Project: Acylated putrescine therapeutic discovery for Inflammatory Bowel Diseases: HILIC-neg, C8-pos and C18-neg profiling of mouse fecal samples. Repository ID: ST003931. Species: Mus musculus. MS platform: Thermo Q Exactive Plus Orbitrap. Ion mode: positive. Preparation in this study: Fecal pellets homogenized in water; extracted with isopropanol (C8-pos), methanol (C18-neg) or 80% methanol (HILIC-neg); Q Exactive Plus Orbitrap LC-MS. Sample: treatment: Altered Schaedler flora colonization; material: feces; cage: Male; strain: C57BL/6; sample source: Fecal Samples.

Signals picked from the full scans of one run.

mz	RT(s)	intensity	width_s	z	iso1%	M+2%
590.762	386	3.1e5	7	-	-	-
613.386	386	4.7e5	4	1	41	-
417.228	386	4.0e5	4	1	28	-
566.421	386	2.6e5	6	-	-	-
349.241	387	4.4e5	4	-	-	-
467.328	387	3.7e5	3	1	31	-
673.820	387	3.5e5	8	3	120	-
355.258	387	3.1e5	4	1	25	-
688.496	387	2.8e5	6	-	-	-
664.436	387	3.9e5	3	1	43	-
561.077	387	2.7e5	6	-	-	-
431.378	387	2.7e5	3	-	-	-
879.719	388	2.3e5	2	1	57	-
659.145	388	4.3e5	6	3	98	-
788.688	388	1.2e6	3	1	60	14
934.746	388	7.1e5	3	1	60	23
377.300	388	5.7e5	5	-	-	-
718.630	388	4.7e5	5	1	49	-
576.086	388	3.7e5	5	-	-	-
474.430	388	3.2e5	4	1	45	-
690.600	388	3.1e5	5	1	49	-
605.771	388	2.9e5	6	-	-	-
561.411	388	2.4e5	6	-	-	-
393.333	389	8.1e5	5	-	-	-
388.377	389	2.7e5	5	-	-	-
644.469	389	3.8e5	7	-	-	-
590.426	389	3.5e5	8	-	-	-
659.814	389	2.8e5	6	-	-	-
573.405	389	1.3e6	5	1	38	-
766.705	389	2.6e5	3	1	69	-
575.752	389	3.7e5	6	-	-	-
732.660	389	3.4e5	4	-	-	-
538.423	389	2.7e5	3	1	40	-
723.599	390	1.1e6	3	1	49	13
446.399	390	1.1e6	6	1	35	-
496.376	390	7.7e5	4	1	34	-
507.719	390	3.3e5	3	-	-	-
422.293	390	2.8e5	3	1	37	-
437.446	390	2.5e5	3	-	-	-
396.394	390	1.3e6	5	1	23	-
759.671	390	5.7e5	4	1	48	-
436.414	390	3.9e5	5	1	32	-
303.303	390	3.3e5	4	-	-	-
645.138	390	2.6e5	5	3	80	-
411.430	390	2.5e5	5	-	-	-
546.736	390	2.5e5	1	-	-	-
621.628	390	5.2e5	6	1	48	-
615.454	390	3.3e5	7	3	81	-
712.502	390	2.3e5	5	3	77	-
752.561	391	6.9e5	9	2	79	-
778.631	391	4.2e5	12	1	72	-
600.778	391	3.9e5	8	-	-	-
593.597	391	3.2e5	4	-	-	-
576.421	391	2.3e5	1	-	-	-
766.879	391	2.5e5	4	-	-	-
615.119	391	4.1e5	2	-	-	-
630.462	391	4.0e5	2	-	-	-
448.414	391	6.8e5	4	1	25	-
413.377	391	6.4e5	3	-	-	-
427.356	391	6.4e5	8	-	-	-
432.391	391	5.4e5	3	-	-	-
471.298	391	3.1e5	4	-	-	-
411.335	392	7.4e5	4	-	-	-
644.804	392	4.1e5	7	-	-	-
453.369	392	3.9e5	12	-	-	-
355.367	392	3.0e5	4	-	-	-
827.635	392	3.3e5	5	-	-	-
431.388	392	1.4e6	4	-	-	-
724.681	392	5.5e5	3	1	54	-
568.661	392	4.3e5	2	-	-	-
753.564	392	3.8e5	6	-	-	-
737.529	392	3.7e5	6	-	-	-
443.388	392	3.6e5	6	-	-	-
508.053	392	2.7e5	9	-	-	-
449.339	392	2.6e5	6	-	-	-
418.388	392	1.4e6	4	1	26	-
645.428	392	8.9e5	4	-	-	-
295.299	392	5.6e5	4	1	28	-
444.384	392	4.9e5	4	1	29	-
430.369	392	4.3e5	3	1	32	-
629.794	392	3.7e5	5	3	120	-
683.151	392	3.2e5	5	3	130	-
623.418	392	2.9e5	4	-	-	-
601.112	392	2.6e5	7	-	-	-
669.145	392	2.4e5	7	-	-	-
425.302	393	1.2e6	4	1	26	-
435.324	393	3.2e5	5	-	-	-
723.188	393	2.7e5	7	-	-	-
654.134	393	3.8e5	7	-	-	-
428.351	393	8.1e5	8	1	29	-
668.475	393	3.1e5	7	3	129	-
752.203	393	3.0e5	3	-	-	-
557.403	393	2.6e5	5	-	-	-
737.193	393	2.3e5	5	-	-	-
971.750	394	8.5e5	3	-	-	-
600.444	394	4.2e5	6	-	-	-
653.799	394	3.3e5	8	1	39	-
546.399	394	2.4e5	8	-	-	-
639.124	394	4.6e5	5	-	-	-
585.768	394	2.7e5	6	-	-	-
582.462	395	5.1e5	5	-	-	-
972.754	395	4.9e5	4	-	-	-
414.429	395	3.0e5	3	-	-	-
922.745	395	6.6e5	6	1	57	19
340.320	395	4.2e5	4	1	31	-
799.497	395	2.7e5	4	-	-	-
639.794	395	2.4e5	8	-	-	-
722.853	395	3.4e5	5	-	-	-
601.385	395	4.8e5	5	1	47	-
397.382	396	1.4e6	5	1	30	6
798.493	396	4.5e5	5	-	-	-
707.843	396	2.7e5	5	3	130	-
571.761	396	2.3e5	3	-	-	-
323.294	396	4.5e5	5	1	24	-
722.518	396	2.6e5	5	-	-	-
639.459	396	4.6e5	4	-	-	-
586.102	396	2.8e5	7	-	-	-
421.321	396	3.4e5	12	-	-	-
624.783	396	3.0e5	6	3	72	-
571.092	396	3.0e5	10	-	-	-
556.417	396	2.5e5	9	-	-	-
351.323	397	7.9e5	5	1	11	-
825.608	397	2.7e5	6	-	-	-
693.837	397	2.6e5	6	-	-	-
628.194	397	2.5e5	3	-	-	-
412.328	397	3.6e5	4	-	-	-
410.317	397	8.9e5	8	-	-	-
411.325	398	1.1e6	5	-	-	-
395.367	398	8.4e5	4	1	32	-
533.383	398	3.2e5	3	-	-	-
432.299	398	3.2e5	5	-	-	-
613.385	398	3.1e5	3	1	41	-
449.281	398	3.1e5	5	1	32	-
609.774	398	3.0e5	7	3	95	-
571.426	398	2.5e5	6	-	-	-
471.380	398	2.3e5	4	1	30	-
450.357	398	9.9e5	10	-	-	-
433.307	398	5.6e5	4	1	30	-
409.311	398	4.7e5	7	-	-	-
810.494	398	2.7e5	4	1	54	-
477.368	398	3.9e5	10	-	-	-
693.167	398	3.3e5	7	3	115	-
595.099	399	2.8e5	8	3	101	-
663.817	400	3.9e5	7	-	-	-
678.492	400	3.3e5	8	3	131	-
584.421	400	2.6e5	5	-	-	-
429.372	400	1.2e6	5	1	31	-
527.401	400	3.8e5	8	-	-	-
457.270	400	3.0e5	8	-	-	-
804.097	400	2.3e5	7	2	58	-
585.430	400	4.9e5	4	1	42	-
664.151	401	4.1e5	7	3	72	-
541.742	401	2.3e5	6	3	101	-
782.084	401	6.4e5	11	1	20	-
649.141	401	4.1e5	8	1	31	-
425.338	401	4.3e5	5	1	41	-
593.927	401	2.3e5	3	-	-	-
803.595	402	2.5e5	9	-	-	-
781.582	402	7.3e5	11	-	-	-
649.476	402	4.7e5	7	3	69	-
673.148	402	2.7e5	8	-	-	-
381.333	402	2.5e5	4	-	-	-
350.341	403	8.9e5	5	1	25	-
634.466	403	4.1e5	7	-	-	-
782.585	403	3.0e5	10	-	-	-
393.315	404	1.2e6	4	1	28	-
634.800	404	4.6e5	8	3	65	-
527.066	404	4.1e5	9	-	-	-
756.876	404	2.7e5	6	-	-	-
687.822	404	2.7e5	8	1	33	-
658.472	404	2.5e5	8	-	-	-
619.790	404	4.3e5	7	-	-	-
673.482	404	2.9e5	7	3	73	-
580.433	405	7.2e5	5	1	37	-
658.806	405	3.1e5	8	-	-	-
450.430	405	1.1e6	4	1	34	5
591.417	405	5.2e5	17	1	44	-
620.125	405	4.4e5	7	-	-	-
598.432	405	4.0e5	4	-	-	-
741.865	406	2.7e5	5	3	115	-
582.472	406	7.9e5	4	1	33	-
590.440	406	4.1e5	7	3	91	-
727.190	406	3.3e5	7	3	109	-
605.115	407	4.5e5	7	3	96	-
643.796	407	3.0e5	6	-	-	-
620.455	407	3.3e5	7	1	29	-
644.131	408	3.0e5	8	3	63	-
591.108	408	2.4e5	9	-	-	-
697.839	408	4.0e5	7	3	108	-
614.780	408	3.0e5	7	3	74	-
596.478	408	1.3e6	5	1	20	-
936.761	408	8.5e5	5	1	64	18
624.444	408	7.9e5	4	1	48	17
813.512	408	7.5e5	7	-	-	-
608.487	408	6.0e5	5	1	45	-
832.616	408	3.7e5	8	-	-	-
1053.624	408	3.3e5	4	-	-	-
629.456	408	3.2e5	8	-	-	-
854.629	408	2.9e5	7	2	87	-
653.452	409	1.1e6	6	-	-	-
